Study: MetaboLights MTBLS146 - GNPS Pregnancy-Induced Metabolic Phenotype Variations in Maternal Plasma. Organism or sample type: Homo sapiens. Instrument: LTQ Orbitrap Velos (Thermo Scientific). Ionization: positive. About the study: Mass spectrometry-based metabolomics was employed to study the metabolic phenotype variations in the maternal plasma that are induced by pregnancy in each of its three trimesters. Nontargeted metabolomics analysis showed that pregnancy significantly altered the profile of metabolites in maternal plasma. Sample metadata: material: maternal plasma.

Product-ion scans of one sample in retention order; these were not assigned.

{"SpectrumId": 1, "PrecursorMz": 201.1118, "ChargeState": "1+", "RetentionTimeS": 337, "mz": [183.084, 129.049, 111.068, 168.987, 147.048, 154.983, 101.078, 156.970, 165.109], "i": [999, 998, 301, 68, 67, 45, 40, 34, 33]}

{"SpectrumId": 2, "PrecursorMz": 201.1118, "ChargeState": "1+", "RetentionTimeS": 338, "mz": [183.135, 129.102, 111.114, 147.040, 155.027, 169.044, 157.063, 101.131], "i": [999, 989, 309, 73, 50, 49, 41, 35]}

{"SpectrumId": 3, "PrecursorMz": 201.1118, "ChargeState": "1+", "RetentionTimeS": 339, "mz": [183.111, 129.064, 111.084, 147.080, 169.026, 155.040, 101.129, 157.001], "i": [999, 906, 281, 71, 59, 53, 39, 32]}

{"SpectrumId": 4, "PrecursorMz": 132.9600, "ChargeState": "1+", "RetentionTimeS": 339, "mz": [88.994, 87.124, 114.976, 105.089, 88.017, 97.057, 90.077, 91.076, 101.060, 73.099], "i": [999, 762, 353, 229, 119, 114, 107, 83, 82, 61]}

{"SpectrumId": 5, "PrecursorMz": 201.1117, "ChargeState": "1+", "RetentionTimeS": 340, "mz": [183.096, 129.092, 111.075, 147.054, 168.992, 155.011, 173.089, 101.100, 157.100], "i": [999, 964, 282, 75, 64, 53, 41, 39, 37]}

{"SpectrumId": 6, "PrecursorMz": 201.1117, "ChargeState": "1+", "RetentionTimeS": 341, "mz": [183.079, 129.067, 111.073, 169.068, 147.069, 154.991, 156.979, 101.103], "i": [999, 981, 287, 72, 63, 54, 37, 36]}

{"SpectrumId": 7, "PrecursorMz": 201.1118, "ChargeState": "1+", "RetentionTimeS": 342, "mz": [183.060, 129.031, 111.097, 169.040, 147.048, 154.964, 157.014, 101.098], "i": [999, 944, 286, 62, 60, 45, 42, 37]}

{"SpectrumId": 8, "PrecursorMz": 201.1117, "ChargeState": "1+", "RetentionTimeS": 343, "mz": [183.091, 129.068, 111.097, 147.050, 168.974, 155.002, 101.087, 157.001], "i": [999, 959, 276, 67, 56, 44, 36, 32]}

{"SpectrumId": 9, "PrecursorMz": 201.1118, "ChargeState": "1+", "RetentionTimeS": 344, "mz": [129.075, 183.128, 111.108, 147.069, 169.064, 154.987, 157.012, 165.142], "i": [999, 993, 294, 67, 66, 51, 39, 33]}

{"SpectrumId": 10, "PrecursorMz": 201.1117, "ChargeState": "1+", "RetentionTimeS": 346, "mz": [183.082, 129.070, 111.074, 147.053, 154.974, 169.003, 101.100, 157.003, 165.099, 173.047], "i": [999, 985, 276, 69, 54, 50, 43, 38, 35, 31]}

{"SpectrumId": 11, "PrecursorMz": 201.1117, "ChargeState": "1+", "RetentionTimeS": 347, "mz": [129.063, 183.106, 111.104, 147.071, 169.043, 101.063, 155.001, 173.079, 157.008], "i": [999, 987, 284, 71, 56, 41, 38, 35, 33]}

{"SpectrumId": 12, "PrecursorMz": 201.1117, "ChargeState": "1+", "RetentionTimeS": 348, "mz": [183.112, 129.106, 111.099, 169.108, 147.097, 155.024, 157.007], "i": [999, 971, 292, 76, 73, 56, 37]}

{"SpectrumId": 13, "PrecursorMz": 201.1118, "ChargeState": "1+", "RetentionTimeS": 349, "mz": [183.099, 129.083, 111.084, 147.126, 169.007, 155.023, 156.988, 101.108, 173.122], "i": [999, 952, 302, 76, 63, 51, 41, 34, 30]}

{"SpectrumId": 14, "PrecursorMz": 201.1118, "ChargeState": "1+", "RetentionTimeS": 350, "mz": [183.126, 129.093, 111.122, 147.074, 169.001, 155.036, 157.011, 173.085], "i": [999, 967, 301, 67, 63, 49, 43, 31]}

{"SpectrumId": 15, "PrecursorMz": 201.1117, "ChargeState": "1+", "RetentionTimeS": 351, "mz": [183.068, 129.037, 111.066, 168.991, 147.094, 154.983, 101.112, 156.954, 173.021], "i": [999, 956, 290, 75, 64, 43, 39, 33, 33]}

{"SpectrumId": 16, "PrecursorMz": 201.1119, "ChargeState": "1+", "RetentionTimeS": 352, "mz": [183.129, 129.105, 111.131, 147.087, 169.041, 155.028, 157.036, 173.101], "i": [999, 999, 313, 71, 69, 51, 39, 34]}

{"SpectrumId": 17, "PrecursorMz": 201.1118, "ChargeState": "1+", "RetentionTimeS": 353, "mz": [183.112, 129.079, 111.095, 147.086, 169.029, 154.994, 101.116, 165.080], "i": [999, 969, 268, 69, 49, 45, 38, 31]}

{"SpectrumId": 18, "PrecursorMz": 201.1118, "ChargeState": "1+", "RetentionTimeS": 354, "mz": [183.117, 129.123, 111.152, 147.119, 169.050, 155.021, 173.122, 157.023], "i": [999, 991, 320, 66, 66, 51, 33, 33]}

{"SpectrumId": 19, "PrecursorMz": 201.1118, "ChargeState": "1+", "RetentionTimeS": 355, "mz": [183.163, 129.089, 111.120, 147.127, 169.054, 155.060, 157.036, 173.144], "i": [999, 979, 295, 71, 52, 44, 38, 31]}

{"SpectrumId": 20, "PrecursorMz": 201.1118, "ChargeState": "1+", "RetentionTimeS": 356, "mz": [183.103, 129.067, 111.089, 147.077, 169.031, 154.991, 156.992, 101.101], "i": [999, 942, 307, 74, 68, 48, 42, 42]}

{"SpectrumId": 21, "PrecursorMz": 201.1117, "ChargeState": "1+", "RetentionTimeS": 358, "mz": [183.054, 129.070, 111.068, 147.051, 169.046, 155.007, 101.105, 173.053], "i": [999, 995, 281, 72, 60, 57, 39, 34]}

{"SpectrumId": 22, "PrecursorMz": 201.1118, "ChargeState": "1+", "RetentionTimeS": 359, "mz": [129.054, 183.100, 111.073, 147.032, 169.020, 154.966, 156.977, 173.073], "i": [999, 983, 287, 69, 62, 50, 43, 34]}

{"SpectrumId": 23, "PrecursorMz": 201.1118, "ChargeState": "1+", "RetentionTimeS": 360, "mz": [183.134, 129.085, 111.125, 169.007, 147.064, 154.999, 157.016, 173.073], "i": [999, 969, 286, 60, 59, 54, 34, 32]}

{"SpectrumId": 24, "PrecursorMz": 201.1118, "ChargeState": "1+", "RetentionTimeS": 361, "mz": [183.071, 129.078, 111.105, 168.988, 147.067, 154.974, 101.117, 156.979, 165.094], "i": [999, 987, 290, 69, 62, 52, 48, 38, 34]}

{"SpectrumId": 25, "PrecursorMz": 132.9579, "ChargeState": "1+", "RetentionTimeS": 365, "mz": [88.947, 86.121, 87.091, 114.999, 105.104, 101.096, 88.016, 97.050, 91.096, 90.067, 73.074], "i": [999, 529, 390, 239, 180, 87, 85, 68, 64, 55, 40]}

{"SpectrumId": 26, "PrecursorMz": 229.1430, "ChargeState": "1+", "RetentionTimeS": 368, "mz": [211.130, 147.055, 129.101, 193.107, 111.113, 142.123, 141.106], "i": [999, 409, 340, 135, 57, 37, 33]}

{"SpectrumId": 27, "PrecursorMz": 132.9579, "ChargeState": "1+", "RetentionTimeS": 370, "mz": [88.991, 86.106, 87.100, 114.981, 105.089, 88.031, 101.103, 97.051, 90.108, 73.051], "i": [999, 427, 398, 236, 159, 94, 91, 68, 66, 36]}

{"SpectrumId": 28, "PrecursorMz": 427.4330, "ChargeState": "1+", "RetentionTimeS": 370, "mz": [395.718, 394.803, 413.369, 357.412], "i": [999, 117, 63, 51]}

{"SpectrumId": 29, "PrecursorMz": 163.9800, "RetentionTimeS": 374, "mz": [131.961, 133.969, 145.980, 117.997, 147.068, 119.007, 135.112, 136.026, 133.036, 120.117, 121.128, 145.091], "i": [999, 523, 329, 235, 113, 91, 69, 58, 36, 36, 34, 30]}

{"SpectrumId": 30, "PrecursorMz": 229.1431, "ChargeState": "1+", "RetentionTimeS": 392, "mz": [211.134, 147.074, 129.102, 193.143, 111.104, 141.117, 142.114], "i": [999, 438, 330, 123, 67, 41, 36]}
